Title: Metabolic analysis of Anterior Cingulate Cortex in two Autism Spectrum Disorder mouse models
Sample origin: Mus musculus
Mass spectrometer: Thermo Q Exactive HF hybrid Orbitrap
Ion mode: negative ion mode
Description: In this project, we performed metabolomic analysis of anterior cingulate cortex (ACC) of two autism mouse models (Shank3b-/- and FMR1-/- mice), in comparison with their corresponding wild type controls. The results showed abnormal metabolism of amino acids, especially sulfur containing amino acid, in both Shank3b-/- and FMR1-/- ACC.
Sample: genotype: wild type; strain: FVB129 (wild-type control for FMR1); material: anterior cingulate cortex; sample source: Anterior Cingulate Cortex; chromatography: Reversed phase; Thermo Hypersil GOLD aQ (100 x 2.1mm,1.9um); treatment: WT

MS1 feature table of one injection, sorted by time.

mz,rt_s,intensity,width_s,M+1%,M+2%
162.894,1,1.2e5,1,-,-
160.893,1,8.4e4,1,-,-
159.894,1,7.5e4,1,-,-
101.061,5,2.8e5,1,-,-
162.894,5,9.0e4,1,-,-
162.894,9,2.1e5,2,-,-
141.018,15,8.2e4,1,-,-
101.061,17,3.0e5,5,-,-
116.929,17,4.9e5,1,-,-
160.893,17,4.6e5,2,-,-
159.894,17,4.2e5,2,-,-
156.895,17,3.8e5,1,-,-
115.921,17,1.6e5,1,-,-
162.894,20,4.6e5,1,-,-
141.017,20,4.4e5,1,-,-
116.929,20,3.6e5,1,-,-
160.893,20,3.2e5,1,-,-
156.895,20,2.8e5,2,-,-
115.921,20,1.1e5,1,-,-
115.921,21,3.5e5,2,-,-
127.002,21,1.6e5,3,-,-
132.924,21,9.0e4,2,-,-
117.929,21,8.7e4,2,-,-
101.061,24,2.8e5,4,-,-
160.893,26,5.4e5,1,-,-
159.894,26,4.9e5,2,-,-
101.061,26,4.5e5,3,-,-
156.895,26,4.4e5,2,-,-
164.896,26,3.0e5,1,-,-
158.894,26,2.6e5,2,-,-
132.924,26,2.4e5,1,-,-
117.929,26,2.1e5,1,-,-
114.934,26,8.0e4,2,-,-
127.002,26,7.9e4,1,-,-
204.943,31,5.7e5,1,-,-
221.024,31,5.3e5,2,-,-
217.035,31,5.2e5,1,-,-
141.929,31,4.7e5,1,-,-
200.859,31,4.7e5,2,-,-
161.936,31,4.2e5,1,-,-
131.014,31,3.3e5,1,-,-
130.018,31,2.6e5,1,-,-
176.910,31,1.7e5,2,-,-
179.015,31,1.5e5,7,-,-
149.025,31,8.7e4,2,-,-
279.833,31,2.5e5,2,-,-
381.905,32,4.7e5,1,-,-
218.959,32,4.3e5,4,-,-
303.961,32,2.3e5,4,-,-
113.036,32,8.5e4,7,-,-
124.004,32,8.1e4,17,-,-
166.932,32,7.3e4,4,-,-
589.895,33,5.7e5,3,55,39
409.830,33,5.5e5,3,-,-
549.881,33,5.0e5,2,-,-
117.920,33,4.5e5,2,-,-
318.974,33,4.4e5,3,-,-
100.926,33,4.2e5,3,-,-
661.830,33,4.2e5,2,-,-
161.936,33,3.5e5,5,-,-
563.844,33,3.4e5,3,-,-
586.901,33,2.7e5,2,-,-
131.945,33,2.7e5,3,-,-
210.922,33,2.3e5,3,-,-
651.807,33,2.3e5,2,-,-
203.946,33,2.2e5,2,-,-
399.980,33,2.1e5,2,-,-
101.934,33,2.0e5,2,-,-
272.939,33,1.8e5,3,-,-
386.884,33,1.8e5,4,-,-
469.885,33,1.6e5,2,-,-
647.814,33,1.5e5,2,-,-
101.925,33,1.5e5,2,-,-
150.891,33,1.4e5,2,-,-
151.899,33,1.2e5,3,-,-
370.798,33,1.1e5,3,-,-
133.924,33,1.1e5,2,-,-
143.926,33,1.1e5,3,-,-
369.801,33,1.1e5,3,-,-
106.929,33,1.1e5,3,-,-
412.825,33,1.0e5,3,-,-
335.976,33,1.0e5,5,-,-
188.880,33,9.6e4,3,-,-
348.876,33,9.0e4,2,-,-
277.023,33,8.1e4,3,-,-
189.878,33,7.9e4,3,-,-
549.828,33,7.8e4,3,-,-
156.991,33,7.7e4,2,-,-
273.938,33,7.6e4,6,-,-
168.901,33,7.2e4,5,-,-
410.828,33,5.6e5,3,-,-
232.870,33,4.3e5,3,-,-
446.906,33,4.3e5,4,-,-
564.842,33,3.8e5,3,-,-
565.840,33,3.7e5,3,-,-
433.887,33,2.3e5,4,-,-
434.885,33,2.2e5,3,-,-
353.944,33,2.0e5,3,-,-
470.883,33,1.9e5,3,49,-
234.866,33,1.9e5,3,-,-
167.930,33,1.8e5,9,-,-
245.984,33,1.7e5,8,-,-
184.896,33,1.7e5,10,-,-
210.932,33,1.4e5,6,-,-
571.864,33,1.3e5,3,-,-
255.927,33,1.1e5,3,-,-
206.844,33,1.0e5,3,-,-
257.925,33,9.9e4,35,-,-
372.899,33,9.8e4,3,-,-
393.964,33,9.0e4,4,-,-
149.919,33,8.3e4,3,-,-
550.826,33,8.2e4,3,-,-
374.864,33,7.5e4,3,-,-
373.866,33,7.4e4,4,-,-
229.930,34,3.3e5,34,-,-
213.909,34,9.7e4,6,-,-
278.834,34,7.4e4,9,-,-
277.832,34,7.2e4,6,-,-
289.897,35,1.0e5,34,-,-
276.834,35,8.6e4,9,-,-
201.905,35,8.4e4,25,-,-
147.028,35,7.8e4,19,-,-
198.906,35,7.7e4,16,-,-
164.896,36,3.1e5,38,-,-
202.904,36,8.3e4,20,-,-
204.904,37,1.2e5,23,-,-
238.871,38,8.3e4,34,-,-
237.872,38,8.0e4,26,-,-
240.871,39,1.3e5,36,-,-
236.043,41,2.2e5,5,-,-
235.044,41,1.6e5,4,-,-
154.948,41,9.6e4,34,-,-
116.952,41,8.8e4,6,-,-
116.907,41,7.2e4,1,-,-
235.996,41,6.9e4,9,-,-
235.913,42,1.9e5,3,-,-
235.906,43,2.4e5,3,14,-
234.908,43,1.4e5,3,-,-
116.931,43,8.0e4,4,-,-
236.043,45,1.8e5,3,-,-
236.967,45,7.5e4,3,-,-
172.958,46,7.2e4,34,-,-
204.031,48,4.6e5,61,-,-
283.355,48,6.9e4,9,-,-
116.907,49,8.7e4,3,-,-
236.043,50,2.2e5,5,-,-
171.021,50,2.2e5,97,-,-
235.044,50,1.3e5,5,-,-
234.873,50,7.2e4,25,-,-
236.039,51,2.4e5,3,-,-
235.041,51,1.5e5,3,-,-
283.351,51,7.2e4,3,-,-
235.912,51,1.8e5,2,-,-
234.915,51,1.2e5,2,-,-
116.952,52,8.8e4,4,-,-
116.931,53,1.1e5,4,-,-
235.909,53,2.5e5,4,-,-
234.911,53,1.5e5,4,-,-
235.045,53,9.7e4,1,-,-
116.931,55,1.2e5,4,-,-
234.914,56,1.3e5,4,-,-
234.907,58,8.2e4,6,-,-
202.026,60,8.0e4,28,-,-
235.912,60,2.1e5,6,-,-
215.010,61,4.8e5,807,-,-
283.348,61,7.4e4,29,-,-
287.995,62,2.1e5,38,-,-
116.953,62,1.0e5,2,-,-
235.907,63,2.5e5,8,-,-
234.910,63,1.5e5,8,-,-
116.924,64,1.1e5,7,-,-
369.000,65,2.0e5,4,-,-
394.910,65,1.2e5,4,-,-
236.038,65,2.4e5,9,-,-
395.907,65,1.8e5,4,-,-
399.011,65,1.6e5,4,-,-
116.951,65,1.3e5,6,-,-
360.002,65,1.2e5,4,-,-
130.088,65,7.0e4,38,-,-
246.940,65,2.2e5,4,-,-
364.876,65,1.1e5,4,-,-
306.962,66,3.7e5,4,-,-
307.959,66,2.5e5,4,-,-
363.879,66,1.6e5,4,-,-
308.956,66,1.3e5,4,-,-
203.947,66,1.2e5,5,-,-
248.935,66,9.6e4,4,-,-
362.881,66,7.3e4,4,-,-
118.927,67,2.8e5,27,-,-
255.228,67,1.5e5,3,-,-
184.986,67,4.8e5,5,-,-
118.925,67,4.1e5,19,-,-
162.931,67,3.1e5,14,-,-
195.906,67,2.7e5,4,-,-
237.917,67,2.6e5,5,-,-
301.925,67,1.2e5,3,-,-
116.907,67,1.1e5,3,-,-
332.007,67,1.0e5,3,-,-
192.912,67,8.9e4,4,-,-
365.894,67,8.5e4,3,-,-
